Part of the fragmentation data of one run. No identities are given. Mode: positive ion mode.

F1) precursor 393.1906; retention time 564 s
mz|height
199.112|14
241.123|17
245.154|13
255.138|19
273.149|15
283.133|14
287.164|18
301.143|15
315.159|22
319.156|13
333.170|15
347.186|14
361.163|24
393.190|100

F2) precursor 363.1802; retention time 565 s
mz|height
171.116|17
187.112|17
197.133|17
225.128|22
229.121|18
243.138|27
257.153|18
271.133|18
285.148|28
303.159|22
331.154|32
345.170|21
345.202|18
363.179|100

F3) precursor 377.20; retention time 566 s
mz|height
145.101|21
183.117|19
225.128|22
239.143|18
257.154|27
267.139|18
271.170|24
285.149|29
299.164|33
317.176|30
327.159|22
345.170|36
359.186|36
377.195|100

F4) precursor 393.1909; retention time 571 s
mz|height
171.117|12
185.133|15
227.107|13
227.144|13
241.123|14
255.138|18
259.133|15
283.133|15
301.144|19
315.158|20
333.167|14
343.154|13
361.164|17
393.191|100

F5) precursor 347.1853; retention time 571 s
mz|height
171.117|22
185.133|18
199.112|18
213.127|18
227.143|20
255.138|20
269.154|33
283.169|19
287.128|19
287.164|28
301.180|26
315.158|29
329.174|43
347.184|100

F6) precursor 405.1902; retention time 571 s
mz|height
79.054|9
81.070|10
91.055|10
93.070|12
119.086|12
133.101|9
285.148|10
309.184|10
313.178|10
327.164|10
327.192|11
345.168|9
373.162|11
405.188|100

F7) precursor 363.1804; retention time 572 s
mz|height
183.118|21
197.133|22
225.128|28
229.123|22
243.138|35
257.154|23
271.133|34
285.148|40
285.185|19
303.159|33
331.154|40
331.191|20
345.173|21
363.179|100

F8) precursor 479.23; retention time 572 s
mz|height
107.085|6
133.102|6
135.080|12
145.101|12
159.081|7
159.117|10
161.096|6
177.091|11
211.112|7
309.148|10
369.170|10
443.206|6
447.202|14
479.228|100

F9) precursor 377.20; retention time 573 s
mz|height
183.116|23
197.132|24
225.128|21
239.143|23
253.159|21
257.115|22
257.153|24
271.169|19
285.148|34
299.164|37
317.175|34
345.170|36
359.186|25
377.195|100

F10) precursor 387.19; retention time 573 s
mz|height
83.049|10
101.059|6
175.016|54
211.110|4
227.046|5
231.079|7
267.137|6
275.068|15
309.182|4
327.156|6
331.130|100
355.151|6
355.189|4
369.205|6

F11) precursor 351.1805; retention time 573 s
mz|height
157.101|51
159.117|50
171.117|52
199.113|49
213.127|48
231.138|54
241.123|50
245.154|52
259.134|66
273.148|61
291.159|49
301.143|51
333.170|49
351.180|100

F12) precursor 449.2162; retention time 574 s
mz|height
93.070|46
95.086|47
107.086|47
109.065|51
119.086|61
121.101|46
195.118|47
297.149|53
311.164|57
339.159|58
357.169|63
371.185|46
389.196|57
417.190|100

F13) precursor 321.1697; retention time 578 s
mz|height
83.049|36
119.086|28
133.101|43
161.096|29
187.112|32
201.127|31
215.143|27
225.128|29
243.138|47
261.149|42
271.133|33
285.148|28
303.159|74
321.170|100

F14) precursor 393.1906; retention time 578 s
mz|height
157.102|12
171.117|14
199.112|12
213.128|14
241.123|12
255.139|18
273.149|14
301.143|12
315.158|14
333.169|12
343.155|13
361.165|17
361.202|11
393.191|100

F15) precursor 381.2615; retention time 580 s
mz|height
127.037|3
129.048|2
145.043|3
159.117|1
171.063|20
173.079|3
215.107|1
229.123|1
243.138|1
289.144|1
303.159|1
321.240|1
349.165|1
381.262|100

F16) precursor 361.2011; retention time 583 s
mz|height
157.101|20
199.111|23
223.115|21
227.107|20
241.123|26
241.159|19
269.154|25
283.169|32
301.142|22
301.180|25
329.138|22
329.175|37
343.191|26
361.201|100

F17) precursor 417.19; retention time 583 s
mz|height
95.086|5
105.070|7
107.086|6
133.101|5
145.101|7
157.102|6
171.118|7
265.158|7
279.138|5
339.197|7
385.163|6
399.217|7
402.063|9
417.189|100

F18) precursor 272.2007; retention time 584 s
mz|height
158.097|1
172.112|1
174.128|21
197.133|1
199.136|15
200.143|1
214.159|31
215.167|6
272.201|100

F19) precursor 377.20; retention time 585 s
mz|height
119.086|23
133.101|23
197.133|22
225.128|30
239.143|32
257.153|34
267.139|26
271.169|28
285.149|35
299.163|43
317.174|29
327.159|32
345.169|36
377.195|100

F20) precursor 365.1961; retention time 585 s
mz|height
81.070|57
95.085|68
145.101|62
159.117|84
171.117|56
185.133|58
231.139|50
255.138|64
273.149|66
287.164|59
287.200|100
315.195|99
333.169|72
365.194|70

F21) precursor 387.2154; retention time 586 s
mz|height
95.086|19
119.086|17
145.102|17
173.133|18
175.112|17
197.133|18
199.112|16
295.170|21
327.158|17
341.213|16
355.153|25
355.193|18
369.206|19
387.218|100

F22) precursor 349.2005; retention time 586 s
mz|height
121.101|14
145.101|15
159.117|15
225.164|14
229.123|20
229.159|14
257.117|14
257.152|17
271.169|29
289.143|17
313.179|15
317.175|24
331.190|19
349.199|100

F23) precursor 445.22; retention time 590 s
mz|height
95.085|67
107.085|41
109.065|42
109.101|44
119.086|87
133.101|100
145.102|95
157.101|41
159.117|72
175.111|67
183.117|65
253.121|43
255.138|46
413.195|81

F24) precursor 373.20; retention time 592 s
mz|height
145.101|10
157.102|10
211.112|11
225.128|11
239.143|11
253.122|11
281.117|12
281.154|10
295.170|12
313.143|10
313.179|11
341.175|24
355.191|13
373.201|100

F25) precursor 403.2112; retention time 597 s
mz|height
105.070|7
107.086|9
119.086|8
121.101|9
145.101|8
147.117|7
159.117|7
163.112|7
197.133|7
283.169|8
325.181|9
371.185|17
385.200|7
403.210|100

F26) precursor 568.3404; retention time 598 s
mz|height
86.097|15
104.107|16
125.000|7
184.074|100

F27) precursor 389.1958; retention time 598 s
mz|height
121.101|8
133.101|8
157.102|8
195.117|8
223.149|11
255.138|8
269.153|9
283.168|10
297.148|11
311.163|9
311.202|9
329.174|10
357.168|16
389.194|100

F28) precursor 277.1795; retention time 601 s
mz|height
147.044|77
165.055|100
203.107|20
221.118|50
259.169|6
277.179|4

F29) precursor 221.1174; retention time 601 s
mz|height
105.070|7
119.085|8
123.117|6
133.101|10
147.044|100
147.117|6
161.096|20
165.055|47
175.112|8
175.148|10
189.091|6
203.107|18
203.143|20
221.115|12

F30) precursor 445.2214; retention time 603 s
mz|height
107.086|5
109.101|6
119.086|8
121.101|3
159.117|5
171.117|5
195.117|3
199.112|3
215.107|3
353.175|3
367.191|3
395.224|3
413.195|6
445.225|100

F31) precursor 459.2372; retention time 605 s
mz|height
81.070|6
95.086|12
107.086|8
119.086|13
131.086|6
133.101|7
145.101|7
157.101|14
171.118|6
211.112|6
229.123|6
367.191|6
447.348|13
459.240|100

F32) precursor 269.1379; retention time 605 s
mz|height
111.044|10
115.039|5
125.023|7
153.055|14
153.091|3
157.050|5
181.050|5
181.086|17
181.122|5
191.107|7
209.117|100
213.112|23
219.102|3
237.112|38

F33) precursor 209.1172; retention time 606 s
mz|height
83.049|12
93.070|6
109.028|9
111.044|27
117.960|16
125.060|22
135.044|6
135.117|7
149.096|12
153.055|28
163.112|11
181.122|29
191.106|24
209.117|100

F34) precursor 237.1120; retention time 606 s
mz|height
83.049|6
111.044|17
121.101|4
125.060|6
149.096|4
153.055|19
163.112|7
172.978|5
181.049|9
181.123|8
191.107|17
209.117|100
219.102|4
237.110|15

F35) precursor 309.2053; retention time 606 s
mz|height
85.029|5
115.039|23
121.101|5
133.101|7
137.060|5
161.096|6
165.055|24
175.112|8
179.106|7
189.127|5
193.122|16
221.117|100
253.143|62
309.210|30

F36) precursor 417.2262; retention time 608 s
mz|height
93.070|9
105.070|5
119.086|10
121.101|9
133.101|8
145.101|9
197.132|8
229.122|8
339.195|11
357.208|5
385.161|8
385.205|8
399.214|5
417.226|100

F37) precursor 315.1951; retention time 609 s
mz|height
107.086|7
173.132|10
187.112|100
199.112|8
209.133|8
213.127|11
227.143|12
229.195|81
241.123|8
241.195|8
255.138|8
269.191|16
297.184|60
315.195|90

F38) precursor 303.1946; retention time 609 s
mz|height
95.086|20
121.101|36
157.102|18
163.112|19
171.117|30
173.096|20
187.112|19
201.127|22
243.138|42
243.174|29
257.190|24
271.169|26
285.185|27
303.194|100

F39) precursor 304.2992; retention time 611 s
mz|height
80.050|1
91.054|40
212.237|25
304.299|100

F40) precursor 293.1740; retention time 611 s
mz|height
95.086|8
107.085|7
131.086|7
133.101|11
145.101|12
159.117|14
181.050|26
191.107|20
209.117|57
219.102|16
233.154|11
237.112|100
261.149|12
293.175|15

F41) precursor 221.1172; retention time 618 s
mz|height
85.029|100
95.085|7
105.070|10
133.101|20
137.060|11
147.117|15
160.089|13
161.096|26
165.054|14
175.112|61
179.107|4
193.122|8
203.107|13
221.116|51

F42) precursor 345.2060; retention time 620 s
mz|height
171.117|12
213.128|19
225.164|7
229.123|7
235.148|7
241.122|56
253.158|10
267.174|9
281.153|9
285.184|12
295.167|9
299.199|9
313.179|83
345.205|100

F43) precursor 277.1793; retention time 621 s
mz|height
135.080|2
137.060|3
161.060|4
161.096|100
163.075|8
165.055|25
175.112|25
179.107|15
203.107|83
219.138|10
221.117|64

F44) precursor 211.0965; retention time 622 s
mz|height
81.070|20
95.086|78
101.023|79
109.065|40
109.101|17
111.080|38
123.080|48
137.060|10
137.096|18
141.055|11
143.034|45
151.076|72
183.102|40
211.096|100

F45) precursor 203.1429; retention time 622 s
mz|height
119.085|2
143.085|1
145.101|1
155.085|1
156.093|1
157.101|6
159.117|1
161.096|3
161.132|2
170.109|12
185.132|30
203.143|100

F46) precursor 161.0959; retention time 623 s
mz|height
91.054|4
93.070|3
105.070|22
107.049|1
119.085|3
121.065|3
128.062|1
131.086|2
133.065|5
133.101|24
143.086|1
146.073|10
161.096|100

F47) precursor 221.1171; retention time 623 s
mz|height
105.070|3
133.101|4
137.060|11
147.080|2
161.096|100
165.055|67
175.112|22
179.107|52
193.122|3
203.107|20
221.117|62

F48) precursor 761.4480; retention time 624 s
mz|height
184.073|5
285.243|6
325.234|15
535.434|100
551.250|11
761.440|6

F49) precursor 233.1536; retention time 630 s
mz|height
109.028|48
121.101|2
123.117|4
145.101|3
149.097|4
151.111|2
159.117|5
173.097|3
173.133|6
177.091|7
177.128|5
187.149|2
217.159|7
233.154|100

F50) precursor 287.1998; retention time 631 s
mz|height
95.086|6
145.101|5
157.102|12
159.117|5
171.117|11
185.133|11
199.112|12
199.149|6
213.128|12
227.144|15
227.180|9
231.140|5
255.175|20
287.200|100

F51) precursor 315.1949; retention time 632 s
mz|height
95.085|2
107.086|4
119.086|2
133.101|2
135.117|2
157.102|2
159.117|3
171.117|2
185.132|2
203.070|49
255.175|4
259.133|79
283.170|5
315.195|100

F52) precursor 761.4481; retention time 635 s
mz|height
285.241|2
325.235|14
535.433|100
551.250|11

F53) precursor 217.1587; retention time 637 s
mz|height
80.948|5
119.085|2
133.101|3
143.086|3
157.101|5
159.117|2
161.096|3
170.109|3
171.117|20
173.133|2
175.148|3
184.125|2
199.148|17
217.159|100

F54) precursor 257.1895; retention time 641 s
mz|height
95.086|16
105.070|19
123.080|22
131.086|52
133.101|35
135.117|44
145.101|34
159.117|16
161.133|28
171.117|19
173.133|100
201.127|17
215.180|26
257.190|52

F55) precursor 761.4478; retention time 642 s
mz|height
184.074|8
285.243|6
325.234|20
535.434|100
551.253|12

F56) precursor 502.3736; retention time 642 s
mz|height
85.101|22
89.060|100
93.070|7
121.065|53
133.086|72
147.080|11
149.096|10
165.091|37
177.112|21
209.117|11
247.207|19
291.232|41
359.207|49
485.347|23

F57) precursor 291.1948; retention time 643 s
mz|height
147.044|72
179.070|50
203.107|100
235.133|51
249.185|7
259.169|51
291.195|10

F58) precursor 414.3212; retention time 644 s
mz|height
81.070|6
85.101|20
89.060|49
93.070|4
121.065|80
133.086|30
147.081|12
165.091|51
177.113|5
209.117|8
271.154|100
271.181|5
396.421|7
397.294|6

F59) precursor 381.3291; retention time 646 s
mz|height
89.060|1
95.086|1
113.017|1
121.101|1
129.048|15
131.027|3
145.043|18
147.022|1
345.274|1
347.288|3
363.320|7
365.299|3
381.330|100

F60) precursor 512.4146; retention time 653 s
mz|height
85.101|20
87.053|2
89.060|100
97.101|3
117.091|4
119.085|3
121.101|3
133.086|56
177.112|23
211.113|3
257.248|4
301.271|5
327.202|14
495.390|16

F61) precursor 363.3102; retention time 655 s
mz|height
85.101|16
89.060|100
97.101|3
107.070|7
133.086|33
151.096|8
177.112|7
195.123|19
363.311|6

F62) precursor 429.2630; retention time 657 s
mz|height
81.070|7
109.101|7
133.101|11
213.164|13
269.154|7
333.222|8
351.233|9
357.243|8
361.216|11
379.228|19
393.242|8
397.240|14
411.253|53
429.262|100

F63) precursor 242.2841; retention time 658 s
mz|height
85.101|13
97.134|1
200.238|1
210.163|1
242.284|100

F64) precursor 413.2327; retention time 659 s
mz|height
81.070|1
86.097|1
109.101|1
129.970|1
133.102|1
188.983|12
199.852|1
242.095|24
301.107|44
372.210|1
378.162|1
381.248|1
413.233|100

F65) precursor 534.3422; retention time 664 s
mz|height
121.100|2
153.055|4
181.050|6
191.107|4
209.117|74
219.102|4
237.112|100
293.175|21
461.254|22
517.317|26

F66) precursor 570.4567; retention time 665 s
mz|height
85.101|14
87.044|3
89.060|100
97.102|3
107.070|3
117.091|5
133.086|60
177.113|15
227.201|4
271.263|3
371.227|8
447.346|4
553.429|9
570.460|4

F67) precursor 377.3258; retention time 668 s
mz|height
85.102|20
89.060|100
107.070|5
133.086|40
151.096|5
156.139|5
177.113|4
195.123|34
314.947|3
377.325|3

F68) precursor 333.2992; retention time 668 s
mz|height
85.101|28
89.060|100
107.070|9
117.091|2
133.086|21
151.096|36

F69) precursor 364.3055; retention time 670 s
mz|height
77.949|2
85.101|28
89.060|100
99.117|5
106.028|3
107.070|5
113.133|4
117.055|16
133.086|24
151.097|71
161.080|4
179.091|13
286.186|3
319.283|21

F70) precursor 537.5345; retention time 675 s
mz|height
281.295|29
282.279|100
299.305|19
537.536|5

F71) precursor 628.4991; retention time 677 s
mz|height
85.101|17
87.044|7
89.060|100
97.101|6
111.117|4
117.091|8
133.086|56
177.112|18
285.279|6
329.306|4
415.255|5
447.350|4
611.475|7
628.496|4

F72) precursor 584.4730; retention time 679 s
mz|height
83.086|3
85.102|19
87.044|4
89.060|100
97.101|3
111.117|2
117.090|7
133.086|60
177.112|22
285.278|7
329.303|2
371.228|7
567.447|11

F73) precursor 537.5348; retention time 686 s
mz|height
281.295|34
282.279|100
299.305|21
537.536|7

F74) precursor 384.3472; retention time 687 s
mz|height
81.070|17
83.086|24
95.086|22
97.101|27
107.085|8
109.101|17
111.117|16
114.091|9
121.101|13
135.117|15
149.133|14
303.304|23
321.315|33
338.342|100

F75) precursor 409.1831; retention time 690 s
mz|height
89.042|4
116.053|75
172.116|100
204.088|21

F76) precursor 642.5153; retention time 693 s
mz|height
83.086|5
85.101|19
87.044|7
89.060|100
97.101|9
117.091|9
133.086|54
177.112|18
221.139|3
299.293|3
343.321|5
415.256|3
625.490|3
642.518|3

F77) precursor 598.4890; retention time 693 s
mz|height
83.086|5
85.101|20
87.044|6
89.060|100
97.101|5
111.117|4
117.091|5
133.086|54
177.112|15
299.295|7
343.322|4
371.229|5
581.462|8

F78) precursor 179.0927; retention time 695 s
mz|height
95.060|22
96.056|4
110.072|4
120.056|7
137.082|100
138.067|3
161.083|3
179.093|18

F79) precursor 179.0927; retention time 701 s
mz|height
95.060|24
96.056|4
110.071|4
120.056|6
137.082|100
138.066|2
161.083|3
179.093|17

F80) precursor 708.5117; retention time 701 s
mz|height
327.077|10
383.142|27
439.204|52
440.206|4
495.266|100
496.268|5
497.273|6
551.329|73
553.337|6
607.392|100
609.399|8
663.455|84
665.459|6

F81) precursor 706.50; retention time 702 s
mz|height
327.079|13
383.142|30
439.204|48
495.267|100
551.329|61
607.392|78
663.455|46

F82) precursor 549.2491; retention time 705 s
mz|height
176.138|2
227.876|2
339.004|2
346.202|2
421.239|2
436.226|4
437.235|17
465.228|27
477.268|3
492.216|2
493.223|32
505.263|22
521.256|4
549.250|100

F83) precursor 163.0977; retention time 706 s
mz|height
79.029|4
81.045|40
82.053|46
95.061|10
97.076|8
98.071|5
120.056|3
121.076|3
122.071|100
123.079|40
136.087|34
140.082|23
163.098|90

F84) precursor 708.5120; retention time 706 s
mz|height
327.078|14
383.141|30
439.204|54
439.264|2
440.207|5
495.266|100
496.267|5
497.274|8
551.329|50
553.333|2
607.392|56
609.397|6
663.454|43
665.464|5

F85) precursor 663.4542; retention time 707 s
mz|height
327.078|27
383.141|44
439.204|61
495.266|100
551.329|36
607.393|19
663.459|5

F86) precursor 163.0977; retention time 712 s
mz|height
79.029|4
81.045|38
82.053|38
95.061|10
97.076|6
98.072|5
99.055|3
120.056|3
121.076|3
122.071|100
123.079|37
136.087|29
140.082|24
163.098|91

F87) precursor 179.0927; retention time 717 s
mz|height
95.061|24
96.056|4
97.040|2
110.072|3
120.056|7
137.082|100
138.066|3
161.082|3
179.093|18

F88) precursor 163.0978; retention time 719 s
mz|height
79.029|5
81.045|37
82.053|36
95.060|12
97.076|6
98.071|6
120.056|4
121.076|4
122.071|100
123.079|34
136.087|34
140.082|22
146.071|3
163.098|84

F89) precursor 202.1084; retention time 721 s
mz|height
79.030|4
93.045|6
119.061|3
120.056|16
121.064|4
134.072|3
161.082|100
179.093|16
202.109|16

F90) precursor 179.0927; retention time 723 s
mz|height
95.060|26
96.056|4
110.071|5
120.056|6
136.087|2
137.082|100
138.066|2
161.083|4
179.093|18

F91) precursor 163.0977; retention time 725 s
mz|height
79.029|5
81.045|41
82.053|41
95.060|11
97.076|7
98.071|9
120.056|3
121.076|4
122.071|100
123.079|35
136.087|35
140.082|27
146.071|3
163.098|93

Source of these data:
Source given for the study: environmental samples
Acquired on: Q Exactive
Run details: latitude and longitude as deposited: 34.85 N, 121.40 W; extract: PPL solid-phase extraction, methanol elution; method: C18 reverse phase, positive ESI, Q Exactive; material: seawater dissolved organic matter
Title: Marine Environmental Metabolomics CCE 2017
